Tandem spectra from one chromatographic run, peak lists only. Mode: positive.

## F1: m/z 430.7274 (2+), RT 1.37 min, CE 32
- 84.0445;12
- 84.0808;50
- 129.1023;100
- 141.0659;15
- 159.0764;17
- 187.1084;14
- 204.1344;15
- 240.1341;15
- 337.6952;10
- 430.7272;86

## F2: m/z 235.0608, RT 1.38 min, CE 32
- 217.0509;4
- 235.0608;100

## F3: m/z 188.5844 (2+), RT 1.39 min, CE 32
- 110.0715;55
- 116.0706;72
- 117.0741;100
- 122.0712;23
- 136.0758;89
- 156.9619;26
- 167.0929;28
- 174.9720;59
- 178.0610;25
- 195.0876;28

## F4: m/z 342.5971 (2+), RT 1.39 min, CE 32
- 126.0554;46
- 138.0550;31
- 204.0866;45
- 214.0414;28
- 218.5508;36
- 223.0476;28
- 227.5556;49
- 233.0152;38
- 236.5612;100
- 251.0261;72

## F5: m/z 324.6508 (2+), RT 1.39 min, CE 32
- 72.0809;90
- 84.0444;56
- 87.0554;81
- 130.0498;59
- 159.0473;85
- 175.1195;69
- 177.0578;100
- 293.1349;70
- 304.1610;96
- 433.2041;64

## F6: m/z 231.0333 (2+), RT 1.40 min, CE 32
- 74.0601;58
- 140.0707;78
- 159.0481;74
- 168.0658;38
- 177.0578;42
- 197.0644;77
- 202.9823;66
- 203.1024;100
- 214.0900;38
- 248.9885;53

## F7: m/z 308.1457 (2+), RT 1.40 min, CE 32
- 70.0652;100
- 87.0553;26
- 88.0394;27
- 116.0707;59
- 196.0610;10
- 270.1130;10
- 386.2026;10
- 500.2187;11
- 501.2195;22
- 511.2292;11

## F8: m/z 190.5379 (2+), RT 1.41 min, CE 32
- 84.0444;54
- 126.0167;23
- 130.0500;100
- 135.0228;14
- 144.1021;25
- 159.0473;94
- 176.9901;13
- 177.0579;17
- 233.0157;42
- 251.0260;59

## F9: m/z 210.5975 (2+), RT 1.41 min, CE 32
- 56.0498;27
- 74.0601;53
- 84.0443;18
- 110.0715;46
- 136.0750;13
- 144.9974;14
- 156.0769;100
- 164.0706;16
- 301.1289;17
- 319.1407;20

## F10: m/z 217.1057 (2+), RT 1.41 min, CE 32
- 70.0652;6
- 74.0601;24
- 84.0444;6
- 116.0706;100
- 199.1076;9

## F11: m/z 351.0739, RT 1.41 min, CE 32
- 84.0441;5
- 84.0807;4
- 96.9949;4
- 110.0717;7
- 135.0109;9
- 159.0473;100
- 177.0578;56
- 243.0676;5
- 261.0789;5
- 333.0682;5

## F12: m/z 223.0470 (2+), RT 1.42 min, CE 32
- 207.0325;22
- 209.0113;6
- 225.0430;100
- 227.0216;7

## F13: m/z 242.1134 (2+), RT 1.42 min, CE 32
- 84.0445;100
- 84.0807;33
- 102.0551;77
- 110.0717;31
- 130.0501;74
- 136.0871;80
- 164.0819;55
- 196.0092;33
- 197.1161;38
- 220.1189;81

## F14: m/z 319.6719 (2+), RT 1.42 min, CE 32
- 110.0715;100
- 111.0751;4
- 136.0774;6
- 138.0661;6
- 156.0770;39
- 262.1582;4
- 273.1342;7
- 297.6779;18
- 298.1788;6
- 301.1291;16

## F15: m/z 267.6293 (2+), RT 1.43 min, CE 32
- 72.0808;16
- 74.0600;9
- 84.0445;9
- 168.9250;13
- 192.9616;15
- 194.9406;14
- 230.9778;8
- 248.9875;100
- 249.9888;14
- 304.1613;8

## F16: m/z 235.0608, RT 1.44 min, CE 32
- 217.0507;3
- 235.0608;100

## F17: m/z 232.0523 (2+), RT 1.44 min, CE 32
- 84.9597;20
- 140.0019;44
- 157.9759;17
- 159.0471;12
- 167.9967;46
- 186.0072;100
- 204.0197;39
- 205.0361;16
- 214.0437;17
- 251.0263;14

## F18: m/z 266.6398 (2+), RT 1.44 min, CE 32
- 70.0651;12
- 72.0809;100
- 84.0445;21
- 102.0551;19
- 130.0501;11
- 239.1505;32
- 248.9878;22
- 256.1767;13
- 415.1937;14
- 433.2040;47

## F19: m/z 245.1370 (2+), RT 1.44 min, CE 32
- 72.0808;100
- 84.0446;36
- 84.0808;28
- 116.0706;49
- 129.1025;76
- 213.6212;48
- 222.1219;19
- 227.1071;75
- 240.1348;34
- 355.1621;48

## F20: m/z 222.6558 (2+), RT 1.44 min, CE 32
- 126.0549;6
- 138.0551;9
- 144.0657;3
- 166.1141;5
- 207.0325;31
- 209.0117;7
- 225.0430;100
- 227.0223;7

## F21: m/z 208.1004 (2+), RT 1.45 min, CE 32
- 70.0651;7
- 84.0445;100
- 102.0555;4
- 116.0703;8
- 154.0617;4
- 161.9613;6
- 162.0329;6
- 175.1193;21
- 286.1509;34
- 304.1600;13

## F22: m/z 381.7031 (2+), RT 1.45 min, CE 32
- 84.0444;29
- 84.0810;62
- 110.0710;30
- 110.0966;40
- 129.1027;50
- 130.0507;31
- 147.0762;37
- 251.0261;52
- 351.1958;81
- 359.7072;100

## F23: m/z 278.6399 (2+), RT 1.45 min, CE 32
- 74.0603;27
- 84.0444;100
- 84.0808;37
- 85.0483;29
- 110.0715;53
- 130.0498;60
- 131.0526;27
- 149.0262;37
- 242.0848;75
- 260.0959;96

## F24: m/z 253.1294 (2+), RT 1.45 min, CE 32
- 70.0651;4
- 72.0806;3
- 84.0444;4
- 110.0715;100
- 116.0706;13
- 138.0659;9
- 156.0768;21
- 195.0876;4
- 235.1191;85
- 253.1307;24

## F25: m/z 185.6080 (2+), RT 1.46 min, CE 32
- 56.0498;24
- 58.0653;9
- 74.0601;37
- 84.0444;16
- 86.0965;7
- 110.0714;36
- 156.0770;100
- 249.1356;8
- 251.1488;8
- 269.1607;17

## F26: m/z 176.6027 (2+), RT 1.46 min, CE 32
- 56.0498;42
- 58.0653;17
- 78.9845;22
- 84.0448;20
- 96.9953;15
- 110.0714;53
- 135.0108;33
- 156.0770;100
- 159.0472;88
- 249.1342;15

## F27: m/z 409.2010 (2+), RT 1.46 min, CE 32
- 75.0553;35
- 84.0811;31
- 110.0715;81
- 129.1023;64
- 136.0756;33
- 169.0613;25
- 186.0870;28
- 319.0601;31
- 319.1430;32
- 409.2018;100

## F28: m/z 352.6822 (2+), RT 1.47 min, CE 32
- 72.0809;35
- 84.0446;81
- 84.0806;34
- 101.0710;29
- 110.0715;44
- 129.1022;35
- 130.0501;100
- 147.0763;93
- 343.6769;59
- 344.1719;33

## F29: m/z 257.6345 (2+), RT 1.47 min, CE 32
- 70.0653;20
- 72.0808;100
- 84.0443;29
- 104.1070;79
- 147.0442;90
- 184.0751;20
- 186.0910;34
- 230.0808;33
- 239.1507;24
- 415.1932;39

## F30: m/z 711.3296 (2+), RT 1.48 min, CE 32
- 110.0715;47
- 164.1185;12
- 209.1399;26
- 237.1345;13
- 518.3072;5
- 647.2819;5
- 702.3290;5
- 711.3322;100
- 770.3895;7
- 1185.5302;7

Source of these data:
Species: Homo sapiens
Acquired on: Thermo Q Exactive HF-X Orbitrap
This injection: birth outcome: Not-live birth; clinical group: low semen quality; material: seminal plasma; seminal quality: LSQ; chromatography: Reversed phase; Acquity UPLC HSS T3 C18 (100 x 2.1mm, 1.8um)
Title: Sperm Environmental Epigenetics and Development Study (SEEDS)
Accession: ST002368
